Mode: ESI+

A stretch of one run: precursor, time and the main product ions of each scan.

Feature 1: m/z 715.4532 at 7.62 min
major: 311.2954,715.4545 | minor: 89.0594,133.0852,177.1089,215.1280,221.1396,283.2608,297.2783,309.2785,312.2978,704.4655,704.9656,711.9457,712.4502,712.9789,713.4774

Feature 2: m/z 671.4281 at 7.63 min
major: 311.2935,671.4265 | minor: 89.0609,133.0869,177.1112,221.1412,265.1654,309.2793,312.2969,660.4371,660.9395,668.4285,668.9484,669.4510

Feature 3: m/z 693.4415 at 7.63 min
major: 311.2937,693.4406 | minor: 102.0696,133.0886,177.1125,199.1285,221.1365,309.2837,312.2987,333.2003,443.3687,682.4419,682.9557,682.9940,689.4718,689.9243,690.4846,690.9567,691.4640

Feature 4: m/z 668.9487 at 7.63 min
major: 311.2939,668.9489 | minor: 89.0603,133.0869,177.1118,184.0760,199.1298,210.1176,283.2668,297.2812,309.2730,312.2978,523.3651,660.4438,660.9358,665.4229,666.4250,666.5329,667.4155

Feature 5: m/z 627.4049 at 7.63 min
major: 311.2942,627.4014 | minor: 87.0424,89.0608,133.0869,177.1136,265.1712,312.2985,421.3530,439.3594,624.0305,624.9209,625.0490,625.4290,625.8882

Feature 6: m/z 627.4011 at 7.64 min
major: 311.2938,627.4005 | minor: 80.0566,89.0588,133.0865,177.1115,221.1381,283.2626,297.2805,312.2960,439.3615,616.4072,616.9119,624.0336,624.3904,624.9227,625.4255,625.8813

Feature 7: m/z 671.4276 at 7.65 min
major: 311.2956,671.4257 | minor: 89.0598,133.0857,134.0907,177.1117,199.1220,221.1399,227.1292,243.1539,265.1620,283.2601,309.2768,312.3004,321.7429,355.3209,639.4075,660.4337,668.4208,668.9518,669.4500

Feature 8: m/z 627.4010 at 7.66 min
major: 627.4022 | minor: 89.0596,133.0845,177.1125,199.1316,309.1866,311.2950,312.2976,313.2991,439.3596,455.3754,616.4128,616.9120,623.8875,624.0298,624.3916,624.9226,625.3861,625.4263

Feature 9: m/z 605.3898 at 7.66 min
major: 311.2943,605.3887 | minor: 85.1010,87.0451,89.0610,133.0831,155.0999,177.1116,199.1379,283.2650,309.2803,312.2985,594.8911,601.4245,602.3801,602.4338,602.9102,603.4050,603.8770

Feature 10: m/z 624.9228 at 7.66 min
major: 622.0297 | minor: 311.2944,540.0043,623.0326

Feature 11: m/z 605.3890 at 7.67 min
major: 605.3884 | minor: 85.0995,89.0589,133.0885,177.1122,311.2947,312.2988,313.3008,594.3868,594.8979,595.3914,601.4536,601.8784,602.3785,602.4327,602.9086,603.3727,603.4169,603.8741

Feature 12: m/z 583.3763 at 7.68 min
major: 311.2945,583.3759 | minor: 102.0685,133.0854,177.1091,199.1317,221.1382,312.2990,565.4317,572.3781,572.8885,580.8981,581.3618,581.8630

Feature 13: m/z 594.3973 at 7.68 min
major: 311.2958,312.2951 | minor: 85.1025,89.0589,127.1451,133.0841,143.0665,157.1280,166.0888,175.0954,177.1120,188.1021,189.1358,189.1623,243.1203,283.2646,297.2827,299.2272,309.2720,312.3238,322.2324,333.1878,569.8597,573.3919,590.8738,591.3586,591.8597,592.3883

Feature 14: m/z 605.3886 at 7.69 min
major: 605.3881 | minor: 89.0594,133.0882,177.1118,219.1265,232.1310,276.1581,283.2635,309.2780,311.2959,312.2964,313.3040,365.2563,464.2400,573.8750,594.8978,601.3809,601.4287,601.8826,602.3719,602.4306,602.9064,603.4246,603.8759

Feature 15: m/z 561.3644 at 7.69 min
major: 311.2952,561.3609 | minor: 89.0602,102.0690,133.0842,144.0790,177.1116,221.1364,282.2812,312.2973,558.3500,558.4048,558.8429,559.3438,559.4092,559.8463

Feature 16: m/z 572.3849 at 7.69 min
major: 311.2942,569.4025 | minor: 89.0601,106.0724,133.0860,177.1122,188.1026,232.1294,254.1428,312.2963,569.8564,570.3534,570.4033,572.3920

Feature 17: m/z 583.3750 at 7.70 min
major: 583.3743 | minor: 81.0702,89.0626,133.0870,177.1115,210.1144,232.1306,254.1436,309.2825,310.2910,311.2932,312.2964,411.3739,558.0155,569.3222,572.3817,572.8822,580.3542,580.8947,581.3955,581.8611

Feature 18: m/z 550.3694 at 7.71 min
major: 311.2948 | minor: 89.0615,119.0833,133.0852,166.0888,210.1203,232.1258,276.1702,297.2748,309.2791,312.2997,313.2965,469.3886,547.3575,547.8793,548.3654,548.4272

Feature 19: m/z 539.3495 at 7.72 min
major: 311.2943,539.3489 | minor: 89.0602,133.0840,177.1117,199.1301,221.1368,312.3006,536.8694,537.3317,537.3724,537.8312

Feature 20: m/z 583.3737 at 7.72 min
major: 311.2957,583.3762 | minor: 89.0590,133.0844,177.1109,199.1235,221.1421,232.1275,276.1544,283.2708,312.2974,313.3039,572.3886,572.8839,580.3747,580.9100,581.3596,581.3907

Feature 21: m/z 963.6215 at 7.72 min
major: 963.6207 | minor: 89.0573,133.0854,171.1543,207.1402,215.1257,308.2888,309.2819,311.2946,312.2996,409.2960,409.3437,583.3762,584.3774,623.4273,679.3459,719.4970,764.4320,801.9765,838.5498,959.1390,959.6456,960.1150,960.6393,960.7481,961.6335,961.9058,962.0776

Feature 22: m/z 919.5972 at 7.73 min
major: 919.5956 | minor: 92.0573,115.0754,133.0833,195.1044,216.1323,238.1585,254.1475,264.0747,280.2018,309.2813,310.3078,311.2945,312.3009,313.2704,315.2328,339.3168,485.3718,551.2841,692.9793,760.4575,899.8929,913.9897,915.6116,916.5835,916.6309,917.6129,918.0145

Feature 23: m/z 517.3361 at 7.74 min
major: 517.3344 | minor: 81.0718,87.0431,89.0594,131.0728,133.0837,177.1124,178.1130,199.1145,210.1147,232.1277,241.1421,265.1626,267.2693,311.2940,312.2966,313.2755,313.3016,322.2654,497.3841,506.8490,514.3195,514.3762,515.3198,515.4078,515.8220

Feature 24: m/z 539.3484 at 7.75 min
major: 311.2949,539.3472 | minor: 87.0434,89.0608,90.0604,97.1027,109.1032,133.0875,177.1139,188.1019,199.1516,215.1304,312.3027,312.3387,528.3553,528.8672,536.6684,536.8622,537.3370,537.3773,537.8340

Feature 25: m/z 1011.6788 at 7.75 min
major: 1011.6797 | minor: 89.0589,247.1500,311.2986,312.2986,1007.6414,1007.7242,1008.6533,1009.6499,1009.7482

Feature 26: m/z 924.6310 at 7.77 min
major: 924.6321 | minor: 311.2968,639.3563,920.6013,920.6697,921.6045,922.5907

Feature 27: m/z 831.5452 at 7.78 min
major: 831.5436 | minor: 89.0583,133.0872,142.1471,155.1215,177.1122,185.1350,189.1164,191.1893,283.2657,299.2830,309.2794,311.2948,312.2965,321.2416,385.2126,437.2121,547.3007,577.3594,827.4638,827.5127,827.5802,827.9985,828.5333,829.0308,829.0933,829.5172,830.0029

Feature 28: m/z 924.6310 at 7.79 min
major: 924.6310 | minor: 311.2927,639.3558,920.5993,920.6792,921.6050,922.0013,922.5963

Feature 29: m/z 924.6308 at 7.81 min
major: 924.6311 | minor: 639.3640,920.6033,920.6743,921.5532,921.6107,922.0089,922.5666,922.6138

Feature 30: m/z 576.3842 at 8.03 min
major: 573.4242,576.3853 | minor: 89.0591,133.0865,177.1126,565.3914,572.4199,574.4218

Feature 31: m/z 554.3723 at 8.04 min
major: 554.3716 | minor: 89.0611,113.1314,133.0856,157.1196,169.1948,197.2305,210.1209,221.0305,221.1395,232.1324,243.1511,265.1658,276.1548,311.2886,312.2946,325.2253,339.3153,341.3428,417.7349,421.3575,543.3911,543.8794,551.3914,551.8995,552.3670,552.4439,552.6786

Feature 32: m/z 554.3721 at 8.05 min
major: 554.3751 | minor: 85.1028,89.0588,133.0831,137.1372,166.0954,177.1132,188.1052,193.0708,199.1259,210.1117,211.1329,232.1262,293.1433,303.2548,311.2917,319.2990,320.6842,358.2643,389.3247,400.3706,417.2509,543.3829,543.8807,551.3885,551.6318,551.8995,552.3925

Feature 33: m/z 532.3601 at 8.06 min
major: 529.4001,532.3578 | minor: 89.0589,99.1163,102.0713,111.0756,124.0841,133.0877,144.0827,166.1022,175.1104,177.1662,188.1045,199.1231,221.1444,227.1285,232.1277,269.2894,276.1553,337.3116,395.2249,406.2403,406.7592,469.2200,521.3779,529.3502,530.3448,530.4041

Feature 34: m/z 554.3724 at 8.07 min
major: 554.3741 | minor: 88.0483,89.0593,113.0978,119.0867,125.0791,133.0832,153.1432,153.1607,155.1008,171.0663,177.1153,210.1137,221.1415,232.1283,254.1412,309.2873,358.2704,417.2451,417.7458,523.2805,543.3742,543.8855,551.3463,551.3997,551.6375,552.3333,552.3942

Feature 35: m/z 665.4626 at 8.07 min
major: 663.4691,665.4614 | minor: 101.0602,149.1344,184.0743,199.1289,209.0832,215.1263,227.1348,275.0595,283.2633,284.2659,311.2991,338.6914,357.2618,360.2044,409.2224,410.2249,477.3661,484.3592,505.3548,564.4424,644.4552,647.2932,662.4278,662.5244,662.9356,663.9350

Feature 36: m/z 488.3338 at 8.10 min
major: 488.3294 | minor: 90.9459,95.0780,101.0599,109.0973,137.0960,144.1029,162.0802,166.0887,168.1074,177.1125,188.1139,215.0831,329.1751,337.3161,351.2025,436.3018,469.3524,470.2921,472.3801,477.3428,477.8388,483.3744,483.5622,485.3015,485.3637,486.1410,486.3662

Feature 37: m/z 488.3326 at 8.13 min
major: 488.3319 | minor: 81.0695,101.0617,105.0685,124.0816,133.0925,147.0938,166.0880,177.1154,210.1130,229.1400,233.1251,234.1141,235.1316,242.1825,257.0749,311.2923,336.2642,339.7695,351.1977,352.1825,363.2492,417.3557,444.3560,451.3263,463.2598,485.3727,485.4131

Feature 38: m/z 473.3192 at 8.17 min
major: 249.0666,305.1282,361.1943,417.2554,473.3193 | minor: 81.0676,111.0791,123.1175,129.0569,133.0884,161.0952,165.1293,177.1657,209.0386,234.0665,250.0692,257.1328,306.1367,307.1391,361.1511,362.2000,363.1883,368.3044,371.2976,418.2561,447.4228,457.3534,471.3289

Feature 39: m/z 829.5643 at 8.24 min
major: 829.5633 | minor: 89.0577,99.0455,199.1301,215.1303,251.1472,299.0797,309.2864,311.2999,641.4863,642.4766,661.5129,733.9448,739.9752,743.4536,748.9705,761.4645,782.5880,825.4882,825.5702,825.6115,826.0292,826.1820,826.5181,826.5950,827.0142,827.5386,828.0280

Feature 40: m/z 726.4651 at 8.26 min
major: 723.4789,723.9814,724.4833,724.9606,726.4617 | minor: 149.1333,163.1181,171.1398,175.1330,194.1543,199.1323,217.0997,241.0959,247.2129,297.1032,309.2776,311.2949,400.2546,512.4029,577.3407,590.9971,624.4999,694.4465,709.0045,722.4389,722.5287,722.7958,722.9790

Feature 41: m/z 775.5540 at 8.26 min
major: 81.0301,93.0742,117.0912,133.0893,175.0990,186.1249,195.1158,243.1549,244.1733,253.1452,309.2758,311.2920,391.2014,487.3209,771.5316,771.9960,772.4987,772.6100,772.9613,773.0019,773.4874,773.5215,773.9895 | minor: 215.1543,260.2060,521.3911,659.4547,750.9365

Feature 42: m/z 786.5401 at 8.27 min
major: 786.5370 | minor: 150.0904,215.1770,277.1789,281.2101,289.1971,309.2772,311.2990,312.2952,321.2482,328.3179,345.2175,509.3088,637.4759,704.4453,740.4610,782.5038,782.9928,783.4902,783.5456,783.6061,783.9925,784.0673,784.2029,784.5019,784.5518,784.8090,784.9724

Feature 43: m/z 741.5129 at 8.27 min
major: 741.5109 | minor: 89.0540,117.0889,133.0810,167.1095,177.1121,187.1407,263.2392,309.2833,311.2887,335.2578,435.2412,497.3738,547.3129,594.3576,669.3737,705.4678,707.4788,725.4836,730.4542,737.5024,738.4694,738.5247,738.9679,739.4586,739.5065,739.7833,739.9722

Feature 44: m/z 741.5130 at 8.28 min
major: 739.4695,741.5115 | minor: 89.0540,107.0854,157.1309,171.1462,177.0904,177.1138,199.1331,211.0942,215.1274,270.1834,283.2659,309.2099,309.2751,483.3741,645.4067,653.9332,692.1115,696.9960,709.4470,737.5006,737.9521,738.4620,738.5579,738.9340,738.9814,739.9873

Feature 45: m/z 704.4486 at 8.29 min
major: 309.2821,700.9603,701.4844,701.9705,702.4621,702.5272,702.9235,704.4554 | minor: 83.0834,89.0598,109.0987,133.0836,172.1413,199.1317,283.2632,295.2906,311.2959,339.3331,345.2140,363.7282,409.1953,409.2386,537.3715,630.7103,647.7496,689.4662,701.9247,702.2758

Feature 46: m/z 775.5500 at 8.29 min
major: 186.1242,215.1441,309.2769,311.2908,771.5143,772.4766,772.5562,773.4923,773.5360,773.5966,773.9902,775.5551 | minor: 115.0748,117.0904,175.1413,199.1324,244.1622,272.1745,277.2163,283.2672,302.2094,323.2503,331.2270,447.2885,475.2926,771.9836,772.6244,772.9785

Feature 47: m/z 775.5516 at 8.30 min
major: 117.0922,175.1329,215.1429,233.1762,244.1722,309.2775,771.5022,771.5589,772.5220,773.0038,773.5292,773.9868 | minor: 81.0718,137.1302,186.1245,227.1284,243.1539,255.1589,283.2618,291.2086,311.2957,519.3222,693.4355,762.5214,771.9503,772.0045,772.8326,773.9353

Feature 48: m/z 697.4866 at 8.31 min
major: 697.4820 | minor: 93.0714,151.0349,181.1461,275.1678,283.2629,297.2939,311.2911,367.1105,382.2329,395.1792,439.2755,471.2854,483.3595,527.2934,662.6118,669.9153,677.4695,693.9314,694.4163,694.4634,694.5223,694.9456,695.1172,695.4414,695.5443,695.9131,695.9595

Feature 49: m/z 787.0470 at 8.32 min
major: 785.5366,787.0417 | minor: 139.0826,157.1228,184.0721,187.1421,215.1287,255.1578,260.2344,283.2604,309.2832,311.2953,323.2577,427.2663,655.8824,697.4391,737.5168,766.5753,782.9621,783.0243,783.5121,783.5743,783.6500,783.9863,784.0506,784.4983,784.5811,784.9950

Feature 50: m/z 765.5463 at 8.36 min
major: 765.5476 | minor: 87.0451,95.0949,97.1066,117.0902,133.0865,137.1033,159.1029,171.1325,175.1354,197.1189,213.1104,262.1978,293.2011,311.3010,321.2501,323.2565,695.9579,750.5796,761.5080,761.5748,762.0063,762.4525,762.5604,762.9893,763.4905,763.5701,763.9662

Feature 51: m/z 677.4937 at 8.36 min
major: 677.4916 | minor: 101.0574,188.0677,287.1997,309.2780,311.2962,325.2763,332.1781,375.2595,419.2404,421.2419,425.2004,437.3425,451.3747,467.3918,501.3050,505.3460,621.4524,623.4509,643.5997,671.9713,674.4286,674.4626,674.5258,675.3887,675.4883,675.6268,675.9416
